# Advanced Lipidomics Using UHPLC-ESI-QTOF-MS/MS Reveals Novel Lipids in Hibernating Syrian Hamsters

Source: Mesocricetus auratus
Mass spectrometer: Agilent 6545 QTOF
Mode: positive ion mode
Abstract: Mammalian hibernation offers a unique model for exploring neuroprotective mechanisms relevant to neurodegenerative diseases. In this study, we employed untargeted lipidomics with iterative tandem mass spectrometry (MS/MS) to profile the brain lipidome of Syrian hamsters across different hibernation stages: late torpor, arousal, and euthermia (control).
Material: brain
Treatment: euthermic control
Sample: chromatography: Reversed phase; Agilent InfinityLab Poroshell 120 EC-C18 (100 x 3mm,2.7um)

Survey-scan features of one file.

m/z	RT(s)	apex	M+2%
455.340	126	1.1e3	-
412.353	126	1.0e3	-
626.392	126	9.5e2	-
392.278	126	9.2e2	-
208.133	126	8.5e2	-
524.276	127	4.0e3	-
546.257	127	1.8e3	-
361.274	127	8.0e2	-
594.340	128	1.8e3	-
580.325	128	1.8e3	-
375.275	128	1.7e3	-
433.328	129	5.5e3	-
531.414	129	2.0e3	-
332.964	129	1.7e3	-
566.321	130	3.3e3	-
429.287	130	2.0e3	-
602.392	130	1.8e3	-
339.289	130	9.7e2	-
570.256	131	4.9e3	-
505.385	131	1.4e3	-
482.325	131	1.4e3	-
652.258	131	1.1e3	-
690.215	131	9.7e2	-
400.352	131	9.5e2	-
458.350	131	9.2e2	-
449.324	132	2.7e3	-
391.271	132	1.6e3	-
581.310	132	8.9e2	-
499.352	132	8.0e2	-
666.433	133	4.1e3	-
626.329	133	2.9e3	-
648.314	133	1.1e3	-
542.322	134	8.2e2	-
538.314	135	1.8e3	-
236.128	135	1.8e3	-
568.259	135	9.9e2	-
628.259	135	9.2e2	-
546.259	136	4.3e3	-
284.331	136	3.8e3	-
552.329	136	1.1e3	-
543.379	136	9.9e2	-
666.214	136	8.6e2	-
734.204	136	8.1e2	-
666.397	137	1.2e3	-
574.313	138	1.1e3	-
417.307	138	1.1e3	-
317.248	139	6.3e3	-
332.327	139	2.3e3	-
478.293	139	2.3e3	-
357.241	139	1.9e3	-
267.209	139	7.3e2	-
533.284	139	7.2e2	-
455.299	140	3.2e3	-
401.291	140	2.9e3	-
493.292	140	1.4e3	-
519.413	140	1.1e3	-
447.344	140	1.0e3	-
475.282	140	9.2e2	-
423.273	140	9.2e2	-
414.321	140	9.1e2	-
456.296	140	8.7e2	-
352.296	140	7.4e2	-
389.291	140	7.4e2	-
333.243	141	2.4e3	-
496.420	141	1.8e3	-
511.397	141	1.6e3	-
391.294	141	1.5e3	-
382.282	141	8.3e2	-
450.358	141	7.8e2	-
508.339	142	1.7e3	-
680.449	142	1.0e3	-
309.227	142	1.0e3	-
301.219	142	7.4e2	-
570.356	142	7.3e2	-
473.373	143	2.5e3	-
309.227	143	9.7e2	-
475.339	144	4.8e3	7
417.287	144	3.9e3	-
407.255	144	1.7e3	-
564.329	144	1.6e3	-
415.320	144	1.5e3	-
439.268	144	1.4e3	-
506.392	144	9.2e2	-
367.269	144	8.4e2	-
483.319	144	7.7e2	-
518.322	145	5.5e3	-
554.393	145	2.9e3	-
578.345	145	2.2e3	-
373.212	145	2.2e3	-
346.274	145	1.8e3	-
459.378	145	1.6e3	-
600.325	145	1.3e3	-
413.204	145	1.2e3	-
493.169	145	7.3e2	-
114.110	145	7.0e2	-
332.318	146	6.8e3	-
455.215	146	1.4e3	-
358.244	146	7.5e2	-
712.438	146	7.1e2	-
285.228	147	5.4e3	-
